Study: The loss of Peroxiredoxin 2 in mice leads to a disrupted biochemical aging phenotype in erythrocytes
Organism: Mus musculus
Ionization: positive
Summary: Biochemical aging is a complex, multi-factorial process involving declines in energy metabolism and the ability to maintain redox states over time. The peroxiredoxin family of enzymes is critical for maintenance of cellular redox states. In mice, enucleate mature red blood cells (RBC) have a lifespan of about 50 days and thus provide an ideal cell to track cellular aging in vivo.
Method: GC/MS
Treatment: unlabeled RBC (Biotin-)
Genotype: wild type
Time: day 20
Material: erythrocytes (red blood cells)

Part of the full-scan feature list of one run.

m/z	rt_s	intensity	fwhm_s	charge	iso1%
79.1	697	1.6e5	1	-	-
315.2	697	1.0e5	2	1	30
66.7	697	1.0e5	2	-	-
146.4	697	9.3e4	2	-	-
115.1	697	6.5e4	2	-	-
217.2	698	9.9e4	2	-	-
299.2	698	1.4e5	2	1	23
206.4	698	9.9e4	3	-	-
72.6	698	1.7e5	2	-	-
74.7	699	1.4e5	2	-	-
148.6	700	6.9e4	3	-	-
147.4	701	2.4e5	2	-	-
206.2	703	7.8e4	3	-	-
72.7	704	2.2e5	1	-	-
96.1	704	7.6e4	3	-	-
191.1	704	9.1e4	3	-	-
299.0	704	8.5e4	2	-	-
281.1	705	9.6e4	11	-	-
133.1	706	8.2e4	4	-	-
76.2	707	6.7e4	1	-	-
206.7	708	2.3e5	2	-	-
77.2	708	6.9e4	3	-	-
146.3	709	9.2e4	2	-	-
327.4	709	1.3e5	1	1	27
103.1	709	6.4e4	1	-	-
55.1	709	6.3e4	2	-	-
281.0	710	9.0e4	1	-	-
206.3	710	6.8e4	1	-	-
281.3	710	9.1e4	3	-	-
206.1	715	7.6e4	2	-	-
208.1	715	1.3e5	3	-	-
191.1	715	9.0e4	3	-	-
315.1	715	1.9e5	1	-	-
298.5	715	1.2e5	2	-	-
225.1	715	6.5e4	1	-	-
149.3	715	6.3e4	1	-	-
211.1	716	2.1e5	1	1	17
296.9	716	1.4e5	2	-	-
133.0	716	1.2e5	2	-	-
93.0	716	6.6e4	2	-	-
253.1	716	6.5e4	1	-	-
369.0	716	6.4e4	1	1	41
77.1	716	8.6e4	2	-	-
59.1	716	6.3e4	1	-	-
149.0	716	7.1e4	2	-	-
55.2	717	6.6e4	1	-	-
96.2	719	6.3e4	2	-	-
206.6	719	1.7e5	3	-	-
72.2	720	2.1e5	1	-	-
243.2	721	1.0e5	1	-	-
228.2	721	8.0e4	1	1	23
344.1	721	7.7e4	1	1	28
317.2	721	7.6e4	1	-	-
204.1	721	7.3e4	1	-	-
131.1	721	6.6e4	2	-	-
299.2	721	2.7e5	1	1	24
211.1	721	1.9e5	1	1	17
342.2	721	1.7e5	1	1	38
191.2	721	1.5e5	2	-	-
227.0	721	1.4e5	2	-	-
315.2	721	1.4e5	1	1	28
217.4	721	1.1e5	1	-	-
301.2	721	8.6e4	2	-	-
148.2	721	8.1e4	2	-	-
133.2	721	1.0e5	6	-	-
204.0	722	8.0e4	2	-	-
67.1	722	1.5e5	3	-	-
81.1	722	1.5e5	1	-	-
93.1	722	1.3e5	1	-	-
337.3	722	1.2e5	1	-	-
79.1	722	8.9e4	2	-	-
135.3	722	6.8e4	2	-	-
205.4	723	7.1e4	1	-	-
128.2	723	7.0e4	2	-	-
129.2	724	2.6e5	2	-	-
69.0	724	2.0e5	1	-	-
116.2	724	1.9e5	1	-	-
145.2	724	1.6e5	1	-	-
95.1	724	1.6e5	1	-	-
74.1	724	1.5e5	3	-	-
131.1	724	1.2e5	1	-	-
84.0	724	1.1e5	2	-	-
54.1	724	1.1e5	2	-	-
57.2	724	1.1e5	2	-	-
132.1	724	1.0e5	2	-	-
338.4	724	9.9e4	1	-	-
97.1	724	9.4e4	2	-	-
71.3	724	9.1e4	1	-	-
68.1	724	8.9e4	3	-	-
82.2	724	8.5e4	1	-	-
98.0	724	7.7e4	1	-	-
123.0	724	7.6e4	1	-	-
111.1	724	7.2e4	2	-	-
93.2	724	6.8e4	1	-	-
189.1	724	6.7e4	2	-	-
109.1	724	6.3e4	1	-	-
96.1	724	1.7e5	2	-	-
83.2	724	1.3e5	1	-	-
222.3	724	1.3e5	1	-	-
146.4	724	1.2e5	1	-	-
